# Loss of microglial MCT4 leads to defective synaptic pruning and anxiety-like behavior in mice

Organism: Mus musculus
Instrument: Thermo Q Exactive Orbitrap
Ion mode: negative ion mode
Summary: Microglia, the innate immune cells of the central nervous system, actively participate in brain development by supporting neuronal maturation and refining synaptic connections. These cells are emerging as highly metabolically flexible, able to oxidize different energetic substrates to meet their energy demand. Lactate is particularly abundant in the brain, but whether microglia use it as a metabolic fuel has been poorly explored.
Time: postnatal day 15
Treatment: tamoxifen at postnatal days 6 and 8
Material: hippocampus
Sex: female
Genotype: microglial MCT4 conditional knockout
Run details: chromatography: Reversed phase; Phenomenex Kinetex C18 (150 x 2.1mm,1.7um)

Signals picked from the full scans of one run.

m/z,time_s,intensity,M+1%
178.984,98,4.6e3,-
312.901,98,4.6e3,-
186.876,98,4.4e3,-
191.946,98,4.4e3,-
267.894,98,8.1e3,-
247.934,98,7.3e3,-
150.946,98,4.9e3,-
261.950,98,4.6e3,-
286.865,99,5.8e3,-
246.937,100,9.4e3,-
285.867,100,7.1e3,-
127.013,100,5.3e3,-
131.045,100,4.5e3,-
135.030,101,3.5e4,-
187.097,101,2.3e4,-
100.963,101,1.5e4,-
232.921,101,6.8e3,-
259.921,101,4.3e3,-
142.974,101,4.4e4,-
165.931,101,2.0e4,-
214.948,101,1.6e4,-
290.935,101,1.4e4,-
244.907,101,9.6e3,-
128.958,102,5.6e4,-
156.990,102,4.6e4,-
65.997,102,1.1e4,-
131.070,102,1.1e4,-
255.233,102,1.0e4,-
276.919,102,9.3e3,-
325.912,102,7.9e3,-
128.052,102,7.3e3,-
164.933,102,7.1e3,-
184.905,102,6.8e3,-
188.979,102,6.8e3,-
201.112,102,7.6e4,-
129.054,102,5.1e4,-
235.978,102,5.0e4,-
124.050,102,3.9e4,-
256.959,102,3.3e4,-
242.943,102,2.3e4,-
120.055,102,2.2e4,-
242.911,102,2.1e4,-
130.040,102,1.7e4,-
159.938,102,1.7e4,-
132.055,102,1.6e4,-
145.086,102,1.2e4,-
118.040,102,9.4e3,-
136.931,102,8.1e3,-
163.061,102,6.7e3,-
126.055,102,6.3e3,-
145.051,102,6.1e3,-
130.956,102,5.4e3,-
140.985,103,8.3e4,-
115.919,103,7.2e4,7
160.935,103,5.8e4,-
143.070,103,3.5e4,-
133.051,103,2.0e4,-
238.912,103,1.4e4,-
151.039,103,7.2e3,-
171.065,103,4.7e3,-
142.019,103,1.5e4,-
199.097,103,9.6e3,-
311.896,103,7.4e3,-
157.086,104,7.5e4,-
108.922,104,5.3e4,-
71.012,104,3.6e4,-
118.927,104,2.6e4,-
260.916,104,1.7e4,-
171.047,104,1.6e4,-
294.892,104,1.5e4,-
243.909,104,1.0e5,-
148.918,104,6.2e4,-
91.920,104,5.8e4,-
274.932,104,3.3e4,-
159.102,104,3.3e4,-
270.975,104,3.2e4,-
308.907,104,2.3e4,-
121.914,104,2.2e4,-
322.923,104,2.1e4,-
226.952,104,1.5e4,-
324.882,104,1.4e4,-
94.925,104,1.4e4,-
232.869,104,1.3e4,-
117.955,104,1.1e4,-
272.938,104,1.1e4,-
196.921,104,1.1e4,-
123.910,104,1.0e4,-
100.990,104,9.3e3,-
260.902,104,7.0e3,-
340.895,105,1.0e5,-
354.911,105,1.0e5,-
379.946,105,1.0e5,-
313.862,105,9.7e4,-
369.925,105,9.3e4,-
336.902,105,9.2e4,-
130.963,105,8.7e4,-
314.860,105,8.7e4,-
326.880,105,8.5e4,-
337.900,105,8.2e4,-
227.041,105,8.2e4,-
102.932,105,7.9e4,-
332.945,105,7.7e4,-
91.930,105,7.7e4,-
346.961,105,7.7e4,-
162.954,105,7.4e4,-
194.923,105,7.3e4,-
370.922,105,7.2e4,-
343.888,105,7.2e4,-
392.965,105,6.9e4,-
329.873,105,6.6e4,-
151.951,105,6.3e4,-
393.962,105,6.3e4,-
224.953,105,6.1e4,-
368.927,105,6.0e4,-
318.929,105,6.0e4,-
357.904,105,5.9e4,-
240.968,105,5.8e4,-
366.928,105,5.7e4,-
360.976,105,5.7e4,-
178.947,105,5.4e4,-
191.983,105,5.0e4,-
352.912,105,5.0e4,-
368.890,105,4.9e4,-
312.864,105,4.8e4,-
382.906,105,4.8e4,-
380.944,105,4.7e4,-
323.884,105,4.0e4,-
302.963,105,4.0e4,-
322.886,105,4.0e4,-
338.897,105,4.0e4,-
369.888,105,4.0e4,-
213.025,105,4.0e4,-
107.925,105,3.9e4,-
370.886,105,3.8e4,-
270.942,105,3.7e4,-
132.959,105,3.7e4,-
315.857,105,3.6e4,-
288.947,105,3.6e4,-
383.904,105,3.6e4,-
397.919,105,3.5e4,-
405.855,105,3.5e4,-
354.875,105,3.5e4,-
384.901,105,3.2e4,-
371.919,105,3.2e4,-
104.927,105,3.2e4,-
215.128,105,3.1e4,-
211.918,105,3.1e4,-
396.922,105,3.1e4,-
374.992,105,3.0e4,-
158.938,105,3.0e4,-
116.948,105,2.9e4,-
210.937,105,2.9e4,-
183.102,105,2.8e4,-
167.019,105,2.8e4,-
289.945,105,2.8e4,-
355.873,105,2.8e4,-
175.952,105,2.8e4,-
164.949,105,2.7e4,-
153.913,105,2.7e4,-
356.870,105,2.6e4,-
398.917,105,2.6e4,-
420.868,105,2.6e4,-
304.914,105,2.6e4,-
410.937,105,2.6e4,-
394.959,105,2.5e4,-
433.886,105,2.5e4,-
406.853,105,2.5e4,-
358.903,105,2.3e4,-
471.851,105,2.3e4,-
419.871,105,2.3e4,-
244.997,105,2.3e4,-
342.855,105,2.3e4,-
117.946,105,2.3e4,-
344.887,105,2.3e4,-
133.941,105,2.3e4,-
164.931,105,2.2e4,-
316.978,105,2.2e4,-
231.978,105,2.2e4,-
401.898,105,2.1e4,-
336.938,105,2.1e4,-
340.859,105,2.1e4,-
387.882,105,2.1e4,-
472.849,105,2.0e4,-
309.905,105,2.0e4,-
323.920,105,2.0e4,-
391.839,105,2.0e4,-
457.835,105,1.9e4,-
411.935,105,1.9e4,-
458.833,105,1.9e4,-
392.837,105,1.9e4,-
418.873,105,1.9e4,-
118.943,105,1.8e4,-
330.872,105,1.8e4,-
317.976,105,1.8e4,-
74.937,105,1.8e4,-
299.006,105,1.8e4,-
180.962,105,1.8e4,-
486.864,105,1.7e4,-
485.867,105,1.6e4,-
337.936,105,1.6e4,-
